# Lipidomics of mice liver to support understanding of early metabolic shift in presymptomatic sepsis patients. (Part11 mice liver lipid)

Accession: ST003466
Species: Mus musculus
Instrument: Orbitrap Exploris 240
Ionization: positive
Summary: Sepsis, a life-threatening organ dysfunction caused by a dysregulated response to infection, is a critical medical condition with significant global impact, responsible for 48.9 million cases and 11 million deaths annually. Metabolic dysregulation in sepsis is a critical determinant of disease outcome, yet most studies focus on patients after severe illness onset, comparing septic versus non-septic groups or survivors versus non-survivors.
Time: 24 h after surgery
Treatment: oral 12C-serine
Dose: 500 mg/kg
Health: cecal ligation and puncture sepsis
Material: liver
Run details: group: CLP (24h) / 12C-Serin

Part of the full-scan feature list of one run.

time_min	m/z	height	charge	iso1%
13.18	817.938	3.4e5	-	-
13.18	724.961	3.3e5	-	-
13.18	750.882	2.7e5	-	-
13.18	739.258	2.6e5	-	-
13.19	1101.338	1.1e6	-	-
13.19	840.649	1.0e6	1	50
13.19	785.077	8.4e5	-	-
13.19	836.615	8.2e5	1	72
13.19	798.211	7.9e5	-	-
13.19	752.557	7.2e5	-	-
13.19	790.830	5.2e5	-	-
13.19	760.060	5.0e5	-	-
13.19	789.576	4.9e5	-	-
13.19	687.506	4.4e5	-	-
13.19	803.215	4.4e5	-	-
13.19	749.052	3.5e5	-	-
13.19	806.091	3.5e5	-	-
13.19	871.635	3.3e5	-	-
13.19	738.875	3.2e5	-	-
13.20	523.451	1.2e6	1	41
13.20	790.956	1.1e6	-	-
13.20	586.520	1.0e6	1	40
13.20	792.584	1.0e6	-	-
13.20	745.549	1.0e6	-	-
13.20	816.223	9.0e5	-	-
13.20	748.806	8.7e5	-	-
13.20	768.556	7.5e5	-	-
13.20	786.954	7.3e5	2	64
13.20	541.461	7.2e5	-	-
13.20	592.567	6.9e5	-	-
13.20	770.567	6.1e5	-	-
13.20	785.327	6.1e5	-	-
13.20	739.549	5.9e5	-	-
13.20	600.535	5.7e5	-	-
13.20	482.405	5.5e5	-	-
13.20	772.067	5.3e5	-	-
13.20	750.219	5.2e5	3	206
13.20	563.443	5.0e5	-	-
13.20	797.963	5.0e5	-	-
13.20	810.762	4.9e5	2	106
